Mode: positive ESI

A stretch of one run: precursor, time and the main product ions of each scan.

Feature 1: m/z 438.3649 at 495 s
195.124 8
204.036 8
220.935 13
226.953 38
231.986 9
232.907 27
236.967 13
239.146 100
239.166 21
254.901 15
268.163 9
270.963 12
300.894 25
302.895 8
302.948 10
304.891 16
304.904 16
314.940 14
316.075 9
342.988 13
343.992 9
369.201 8
370.971 8
377.932 8
378.280 10
387.998 17
391.903 8
412.933 10

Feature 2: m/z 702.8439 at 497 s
198.955 7
200.951 5
216.926 9
225.056 17
226.950 100
276.932 6
292.226 5
308.898 5
320.924 6
340.868 5
362.881 8
362.922 13
362.935 19
383.009 7
385.910 8
398.844 12
408.933 6
430.910 40
431.010 5
432.977 6
446.749 6
452.924 5
459.890 9
482.874 5
498.891 12
510.872 7
566.910 10
700.560 7

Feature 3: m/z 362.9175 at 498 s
198.907 10
208.881 14
213.123 14
213.908 11
217.005 12
218.898 14
219.873 14
224.909 14
225.052 12
225.079 12
225.920 14
226.952 100
226.975 10
227.019 11
233.940 13
242.938 11
273.076 14
290.144 11
296.931 15
300.163 12
304.246 13
305.952 11
309.022 13
343.240 14
344.148 13
349.293 14
361.311 10
361.325 16

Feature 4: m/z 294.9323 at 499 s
195.952 11
199.028 11
200.203 10
203.063 22
203.103 12
204.109 9
208.076 8
215.209 8
219.989 10
221.058 8
221.114 10
224.994 9
225.044 14
225.055 40
226.042 9
226.954 100
226.974 21
227.052 10
228.098 8
233.112 10
238.079 14
238.821 13
239.240 9
250.992 9
259.895 8
264.184 10
267.129 11
276.166 10

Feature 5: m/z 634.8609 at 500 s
200.946 7
208.947 6
225.049 8
226.952 100
227.954 6
242.926 8
261.185 6
294.880 7
294.940 5
294.964 5
302.920 5
328.837 5
340.963 7
362.925 49
380.940 5
413.269 8
421.356 5
421.895 7
424.937 8
430.912 28
431.849 5
478.861 6
498.894 5
521.857 5
525.184 5
567.333 5
576.860 7
588.961 5

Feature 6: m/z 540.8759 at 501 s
200.952 91
200.967 21
226.945 18
226.955 43
242.919 25
270.978 17
288.919 21
288.924 28
327.182 26
327.199 64
327.216 21
330.885 20
331.847 17
335.032 21
336.922 69
336.933 100
404.913 24
405.837 20
408.899 20
442.844 18
469.800 38
472.774 23
478.862 29
485.813 47
487.794 18
487.818 32
489.806 26
508.945 18

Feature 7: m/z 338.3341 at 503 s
195.122 26
196.924 19
197.883 19
200.951 22
203.068 20
204.950 40
208.883 19
209.884 20
215.921 22
222.140 25
222.955 22
225.052 100
230.039 19
237.890 24
245.124 22
253.891 20
282.989 18
291.894 19
292.914 19
295.875 20
296.913 20
305.141 21
305.165 22
307.150 22
310.941 19
319.218 19
321.267 24
321.305 19

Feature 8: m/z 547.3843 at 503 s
198.958 4
200.950 4
218.919 4
226.951 31
256.963 4
278.896 4
288.923 4
305.140 100
306.142 24
306.176 4
318.780 3
319.099 5
323.148 22
330.843 5
336.929 3
360.921 5
363.113 4
364.948 3
378.895 4
447.013 3
452.994 4
471.787 6
471.824 3
481.909 3
486.902 3
489.799 8
490.815 7
522.050 3

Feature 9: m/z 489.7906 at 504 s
198.955 19
202.900 21
216.925 88
225.054 47
226.906 21
226.951 97
236.913 17
242.962 21
258.958 20
260.891 18
264.904 17
278.905 19
284.963 18
288.922 100
303.936 18
327.025 28
347.188 18
355.145 20
381.795 24
394.887 20
406.936 20
409.847 18
410.808 20
425.050 18
441.831 19
444.978 18
487.564 18
487.882 18

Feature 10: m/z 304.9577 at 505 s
194.942 20
195.139 22
196.068 15
198.920 15
207.174 16
215.955 13
220.976 15
222.928 17
225.024 11
228.972 16
239.072 17
244.130 17
245.116 100
245.167 17
246.119 46
249.955 16
250.166 21
256.729 11
256.952 21
266.901 15
275.108 13
283.935 9
285.020 10
286.023 11
286.147 12
287.267 11
290.193 17
303.037 17

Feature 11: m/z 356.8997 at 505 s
197.113 14
218.953 10
219.136 11
220.936 100
221.069 9
221.201 13
222.942 9
225.058 10
250.973 13
258.119 10
260.970 10
269.069 8
270.945 9
283.878 8
288.921 63
288.985 20
289.925 8
304.304 13
321.305 10
324.333 11
330.872 11
331.934 11
338.337 9
339.233 9
339.346 9
341.094 9
355.142 9
355.258 9

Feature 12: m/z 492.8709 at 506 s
214.930 12
226.949 76
232.906 24
256.992 14
269.036 10
273.949 10
283.175 11
288.901 10
288.922 100
288.955 16
290.928 16
290.942 10
292.922 12
301.106 10
303.893 13
356.910 15
356.974 11
365.036 11
380.021 11
391.851 11
416.927 13
417.859 11
422.999 15
424.833 14
424.923 10
434.864 10
440.925 12
464.022 10

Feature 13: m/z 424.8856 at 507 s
198.064 6
198.959 10
203.071 9
204.955 6
218.920 10
220.934 70
226.944 11
231.095 7
235.018 7
239.147 58
245.118 100
245.148 7
246.122 24
247.129 7
264.931 6
281.195 8
286.904 6
288.923 48
288.954 7
289.909 6
291.201 8
296.960 9
313.911 9
325.327 6
331.925 11
358.914 6
376.974 8
423.345 10

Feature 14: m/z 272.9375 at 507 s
195.134 12
196.141 16
197.055 18
200.092 15
202.124 11
203.046 18
203.072 42
203.183 19
204.957 19
215.229 11
220.942 16
225.052 100
237.187 11
241.074 18
241.109 7
246.920 14
255.221 22
255.271 9
256.233 14
256.266 30
257.861 9
271.157 19
271.182 19
271.225 31
271.318 8

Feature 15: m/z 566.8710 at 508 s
225.054 17
226.051 9
226.952 100
226.979 8
267.922 8
288.918 7
294.938 7
295.943 6
296.872 8
361.029 11
362.922 43
362.951 6
363.920 8
364.946 6
371.221 6
371.256 5
386.891 5
402.916 6
429.874 5
430.838 7
430.851 9
430.910 26
433.841 8
455.852 7
462.897 6
495.932 7
496.877 5
498.126 6

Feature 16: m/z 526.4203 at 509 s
198.948 14
198.963 17
214.933 10
225.050 32
225.098 11
226.951 81
253.965 10
254.998 14
258.963 15
272.874 10
275.897 12
281.915 16
288.934 18
306.890 15
322.950 14
324.888 13
327.199 100
329.900 13
334.929 14
368.935 17
368.992 11
380.015 11
420.895 10
425.889 10
442.997 12
443.945 11
506.866 10
524.697 11

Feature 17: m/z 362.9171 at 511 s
218.864 9
225.086 11
226.022 9
226.057 17
226.951 100
226.973 10
227.001 9
229.010 9
233.196 8
234.861 12
240.243 8
249.946 11
253.894 8
259.133 8
260.977 13
266.891 8
272.970 11
288.985 9
291.996 12
293.945 10
294.881 18
296.196 11
302.997 10
303.021 10
313.115 9
327.243 9
336.889 12
343.198 9

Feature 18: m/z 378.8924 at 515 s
195.113 24
198.882 23
204.957 23
218.878 28
225.042 23
226.886 23
226.897 23
232.854 40
235.208 21
237.871 22
243.949 21
244.907 43
244.987 27
250.088 57
250.108 23
250.258 23
251.041 36
252.895 21
267.106 21
292.893 25
295.924 23
296.930 35
310.013 23
334.116 23
336.976 21
337.973 100
338.011 21
377.277 21

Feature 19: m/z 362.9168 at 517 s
206.094 22
215.921 18
225.054 44
225.923 23
226.950 100
226.976 31
227.022 22
235.871 21
241.971 18
244.877 20
251.046 23
260.910 18
277.879 32
280.951 18
296.963 21
300.888 21
304.904 18
305.012 18
319.995 19
320.211 21
325.929 18
336.734 18
336.928 22
336.962 18
350.192 23
351.747 19
360.326 33
361.306 26

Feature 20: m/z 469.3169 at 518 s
198.959 16
200.949 19
225.053 18
226.054 9
226.953 26
239.147 13
245.116 26
246.120 9
247.120 9
251.856 9
262.912 15
264.916 9
272.957 11
276.968 9
278.960 10
283.174 100
294.922 33
301.842 9
302.991 15
312.937 9
330.940 14
335.180 12
368.880 10
400.925 14
413.252 19
426.876 9
442.994 9
451.368 9

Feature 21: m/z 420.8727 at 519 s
194.998 15
216.923 64
217.919 14
218.921 25
224.957 15
226.064 17
226.951 100
232.906 15
237.154 16
239.148 21
244.906 14
253.852 15
282.045 15
282.964 13
288.933 13
294.943 14
306.932 12
313.037 13
318.089 14
319.984 12
320.003 18
323.978 22
332.933 13
334.961 14
355.010 42
377.028 15
382.960 13
388.887 14

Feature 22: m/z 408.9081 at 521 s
195.121 100
197.140 20
203.103 13
204.956 27
225.057 17
225.900 12
226.950 28
237.904 11
239.145 19
246.942 13
259.175 12
272.946 17
272.972 12
276.919 11
288.920 13
290.979 13
297.908 14
309.205 12
321.009 17
330.950 12
333.011 12
338.878 12
368.960 12
377.709 12
379.030 18
379.943 15
389.352 12
407.269 16

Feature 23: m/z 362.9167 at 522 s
197.193 11
197.233 11
198.920 11
205.101 12
220.887 14
225.050 22
225.077 11
226.061 11
226.951 100
226.963 55
226.989 11
229.007 16
239.932 13
244.087 12
248.882 11
248.930 11
257.072 11
284.082 14
288.961 13
291.193 11
294.881 32
296.936 26
302.995 12
305.895 11
313.186 14
316.870 13
329.037 11
329.324 24

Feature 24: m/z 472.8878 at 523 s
200.954 100
200.972 21
202.924 8
210.911 11
212.962 9
218.949 15
225.060 11
226.952 24
263.918 8
267.021 8
268.898 9
268.936 14
268.967 14
270.980 9
270.998 10
278.900 9
288.928 11
321.885 11
330.930 10
336.932 21
337.930 12
363.990 11
379.055 8
425.829 9
453.371 12
459.381 8
470.325 20
471.362 9

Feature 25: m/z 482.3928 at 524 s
197.847 7
211.170 6
216.922 10
226.945 16
226.955 37
226.971 6
236.904 10
253.121 8
256.959 7
276.978 7
283.176 100
283.210 11
284.170 9
286.940 7
287.945 6
288.920 8
289.938 7
306.892 7
318.860 8
336.863 8
346.902 11
355.024 7
369.786 7
387.985 15
398.882 7
401.927 7
422.060 7
434.966 7

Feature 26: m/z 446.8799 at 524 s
200.953 50
216.969 15
218.919 15
221.923 15
226.950 29
240.901 24
242.926 100
243.953 16
247.226 17
255.183 15
257.126 20
271.813 14
286.922 15
304.951 17
318.887 17
328.865 16
330.817 15
337.881 15
338.937 15
340.955 16
355.876 15
356.910 15
396.885 15
401.151 15
413.179 15
415.241 21
420.919 16
445.268 17

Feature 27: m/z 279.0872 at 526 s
194.929 7
201.045 100
201.070 5
202.049 20
203.003 10
203.085 10
204.005 5
204.926 6
205.825 4
207.148 4
211.017 6
214.922 9
218.014 8
219.056 47
220.075 8
220.937 8
221.083 9
232.024 9
236.040 9
250.174 13
250.953 6
252.953 4
264.075 7
270.162 4
277.128 6

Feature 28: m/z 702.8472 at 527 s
198.956 9
200.953 12
214.143 6
218.922 9
225.055 9
226.952 100
226.972 14
260.891 6
277.929 6
284.965 9
294.939 9
305.925 6
306.911 7
310.961 8
319.210 6
357.153 6
360.158 7
362.929 9
425.002 7
427.904 7
430.832 11
430.911 41
459.278 7
498.896 8
566.888 10
581.870 8
610.929 8
695.860 6

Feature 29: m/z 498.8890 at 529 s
225.053 18
226.904 5
226.914 4
226.950 100
226.988 4
227.186 3
227.954 4
228.958 4
242.917 3
257.241 4
281.911 4
283.178 8
293.042 9
294.937 4
295.930 3
296.810 4
296.923 3
313.934 3
314.881 4
340.825 3
361.027 15
362.913 4
362.927 13
426.847 4
431.175 3
483.268 3
496.832 4
497.355 3

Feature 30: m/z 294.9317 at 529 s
194.901 15
194.940 17
198.118 11
203.070 20
204.083 15
205.990 16
206.984 12
207.099 17
213.076 19
213.895 16
219.089 13
221.121 35
225.054 58
225.068 14
225.121 18
225.990 11
226.059 19
226.958 100
226.994 14
252.087 23
254.890 17
264.015 19
267.251 29
277.174 15
281.123 21
293.255 17
293.297 18
293.318 27

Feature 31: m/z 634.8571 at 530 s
225.053 9
226.952 100
227.957 5
242.925 7
266.166 5
281.909 7
294.916 13
294.940 13
327.304 6
354.817 7
361.037 7
362.927 27
370.843 7
392.888 6
428.885 7
430.892 7
430.919 21
457.885 6
483.847 5
489.798 7
498.828 10
498.906 11
521.918 7
524.908 8
526.983 6
544.855 6
568.807 7
588.822 6

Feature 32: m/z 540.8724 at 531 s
200.950 50
216.925 26
225.052 16
226.950 48
251.941 13
272.957 13
277.159 12
300.937 19
305.922 17
324.249 13
327.188 20
327.203 48
328.210 12
330.833 14
334.919 16
336.930 100
336.952 17
366.940 12
379.024 24
387.310 13
404.071 15
404.913 43
406.888 13
482.326 13
487.338 13
487.808 14
538.395 12
539.310 13

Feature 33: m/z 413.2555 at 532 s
210.901 28
218.919 25
220.936 34
224.971 31
225.039 38
225.060 51
226.954 100
260.918 26
264.105 26
269.006 30
273.949 28
276.983 26
277.911 25
278.896 73
287.112 27
287.932 28
288.917 28
289.013 27
293.129 26
296.981 28
299.933 25
301.140 32
311.927 27
345.078 26
356.020 30
377.197 30
395.372 42
411.367 32

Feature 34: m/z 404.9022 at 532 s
197.989 21
200.952 100
200.981 15
202.993 17
204.096 16
213.121 14
217.208 15
224.898 15
225.053 32
244.078 16
252.136 14
252.849 14
260.947 17
262.880 13
266.943 13
267.925 39
286.920 16
295.956 13
305.922 14
306.849 16
341.102 17
360.325 13
371.071 13
375.119 14
379.046 14
381.769 14
393.839 17
403.208 13

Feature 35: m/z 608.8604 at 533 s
198.955 13
200.953 27
204.957 7
208.105 8
225.055 31
226.951 100
247.029 13
248.880 8
267.927 19
299.190 10
307.002 11
309.275 11
311.051 11
336.928 58
338.943 8
353.020 12
362.907 11
362.927 31
370.874 8
398.057 8
404.911 50
472.894 16
481.311 8
481.486 8
510.305 9
514.923 13
533.928 10
590.009 8

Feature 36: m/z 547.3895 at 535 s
198.957 5
211.023 11
216.925 6
226.951 27
234.034 4
244.956 5
252.902 4
272.936 4
273.953 11
274.932 6
288.926 10
305.139 100
305.173 5
306.140 32
323.148 25
327.085 3
330.786 4
337.791 3
342.871 5
346.930 6
368.922 4
370.856 4
379.916 4
410.867 5
426.802 8
479.242 4
490.811 6
500.809 4

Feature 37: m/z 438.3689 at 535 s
198.897 7
214.901 7
216.919 13
232.907 22
236.963 11
239.148 100
239.186 10
245.892 7
245.952 7
254.905 7
300.898 11
301.215 21
304.874 9
304.964 10
305.863 7
307.152 7
313.050 7
321.882 7
330.934 9
331.064 7
333.878 7
368.983 8
371.165 8
372.184 8
375.902 7
381.243 8
388.978 8
410.972 8

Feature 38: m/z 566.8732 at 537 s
198.956 11
200.962 7
225.052 22
226.952 100
227.955 9
270.956 7
284.955 7
294.939 26
304.962 16
310.314 7
316.871 7
326.936 9
329.051 7
330.842 10
350.915 8
361.031 14
361.042 14
362.910 12
362.926 49
362.963 12
371.224 12
410.963 7
430.914 30
432.833 11
498.828 11
499.805 8
499.836 7
521.944 8

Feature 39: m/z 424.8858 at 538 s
200.962 6
203.070 15
218.923 12
220.936 55
226.945 26
239.145 26
243.956 8
245.118 100
245.157 12
246.105 9
247.118 11
247.170 8
263.128 14
288.921 46
290.983 10
296.291 7
306.868 6
313.031 8
316.914 6
331.910 8
331.923 7
338.216 7
355.008 9
355.846 8
357.143 10
364.986 7
383.790 7
407.339 15

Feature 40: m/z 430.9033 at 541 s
198.955 3
225.053 15
226.951 100
226.981 7
227.949 4
271.961 2
293.040 3
294.877 4
294.903 4
294.933 2
304.839 2
313.075 3
313.272 3
325.976 2
342.906 2
358.984 2
366.984 2
369.274 2
400.946 2
402.200 2
415.252 4
418.874 2
429.286 2

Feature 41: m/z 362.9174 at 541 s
198.938 18
199.887 20
201.862 27
203.869 18
215.885 16
218.864 17
225.055 100
226.054 18
226.952 64
226.978 16
227.132 16
232.096 18
264.934 21
265.954 17
268.956 19
285.213 16
294.912 20
294.951 22
304.168 21
305.023 19
307.272 29
311.925 26
312.966 17
316.870 25
322.913 19
331.098 25
335.006 17
345.251 17

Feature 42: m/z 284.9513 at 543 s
200.992 60
201.059 50
207.176 55
208.103 75
212.132 85
212.942 100
217.077 52
219.191 70
219.876 70
221.101 42
222.135 62
222.971 47
226.893 75
228.884 60
228.956 52
228.993 62
237.008 58
241.005 50
247.226 58
249.186 82
251.167 42
251.184 62
267.216 65
267.236 67
268.880 80
269.172 42
270.862 52
283.146 77

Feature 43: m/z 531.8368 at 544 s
194.930 31
200.953 23
215.128 23
225.058 25
226.949 100
226.962 21
228.982 23
232.905 29
254.912 33
271.886 20
284.982 33
294.100 22
303.160 20
307.013 20
312.799 26
326.900 33
329.208 66
329.237 40
334.877 20
336.925 39
362.932 30
367.908 20
415.918 25
420.856 26
460.846 20
465.215 36
471.795 94
489.809 59

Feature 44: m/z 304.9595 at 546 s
201.124 21
201.976 18
204.081 16
217.124 14
218.871 21
219.917 11
221.110 11
231.900 20
232.113 14
240.798 9
245.115 100
245.282 8
246.117 18
246.129 19
246.153 21
248.158 6
251.147 16
253.894 16
258.857 20
259.878 11
263.163 14
264.023 19
264.949 14
267.216 16
285.017 13
287.358 6
299.337 6

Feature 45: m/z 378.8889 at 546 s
195.120 100
195.137 34
195.166 23
203.068 23
204.079 23
208.883 42
212.893 24
212.965 23
226.902 27
226.948 29
226.983 26
227.070 25
242.925 76
244.908 23
250.090 41
251.043 24
262.850 26
262.962 25
272.906 23
275.098 24
276.868 23
279.910 27
294.914 28
295.930 43
319.965 23
335.968 47
337.974 56
361.311 27

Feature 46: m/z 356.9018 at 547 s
197.130 15
200.107 22
202.963 18
204.031 19
214.948 16
217.020 16
220.933 100
221.199 25
221.237 23
222.884 19
236.923 18
241.045 20
247.129 27
254.966 17
260.080 20
261.970 17
270.927 17
271.086 19
284.162 22
288.911 26
288.926 87
321.245 21
323.331 17
331.926 18
341.937 18
346.136 16
355.206 34
355.281 16

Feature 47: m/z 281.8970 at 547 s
199.046 12
202.057 8
203.069 41
203.105 12
212.079 9
213.125 11
216.935 13
219.052 8
220.064 21
221.053 7
221.196 10
222.215 10
223.088 8
225.052 7
228.144 12
235.068 10
235.138 8
239.053 8
240.874 9
250.172 33
250.178 43
250.181 24
250.195 10
251.169 12
251.181 9
279.091 32
280.098 100
280.192 11

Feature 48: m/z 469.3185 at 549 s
206.962 12
219.873 12
220.926 20
220.946 12
225.063 16
226.940 14
226.951 30
245.126 19
261.789 13
262.926 37
267.932 14
273.008 12
283.175 100
283.198 12
283.213 13
284.960 12
287.171 12
288.914 17
288.918 28
288.923 19
294.941 14
353.918 14
382.925 16
388.954 14
397.312 14
425.204 12
459.709 16
469.323 82

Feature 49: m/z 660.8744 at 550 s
198.959 19
200.953 15
208.889 9
213.112 10
222.919 10
226.952 100
226.975 17
265.045 12
268.903 9
273.013 11
284.952 10
294.927 10
299.954 10
300.968 16
362.931 13
392.961 10
404.926 14
416.746 10
421.324 9
431.881 10
438.838 16
469.798 10
490.881 15
495.263 10
508.922 16
523.959 15
535.946 10
621.850 14

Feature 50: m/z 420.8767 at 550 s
199.115 18
216.923 100
225.052 48
225.069 17
226.950 53
239.145 30
249.148 15
254.936 14
254.977 26
259.180 18
282.933 16
283.010 19
284.888 15
290.948 17
294.095 17
300.976 16
304.954 17
318.969 14
321.956 15
322.973 31
325.007 15
337.178 17
341.860 18
351.158 16
352.956 14
355.018 34
359.854 15
386.961 17

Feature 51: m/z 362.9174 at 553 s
206.861 14
225.056 18
226.893 10
226.939 16
226.951 100
226.999 12
229.030 9
230.974 12
249.895 11
258.870 9
258.889 9
264.110 11
271.210 11
274.880 8
275.891 10
276.094 10
292.909 11
293.169 12
296.960 10
301.058 9
303.109 12
306.187 11
319.995 10
336.875 10
357.246 9
360.322 9
360.915 12
361.279 9
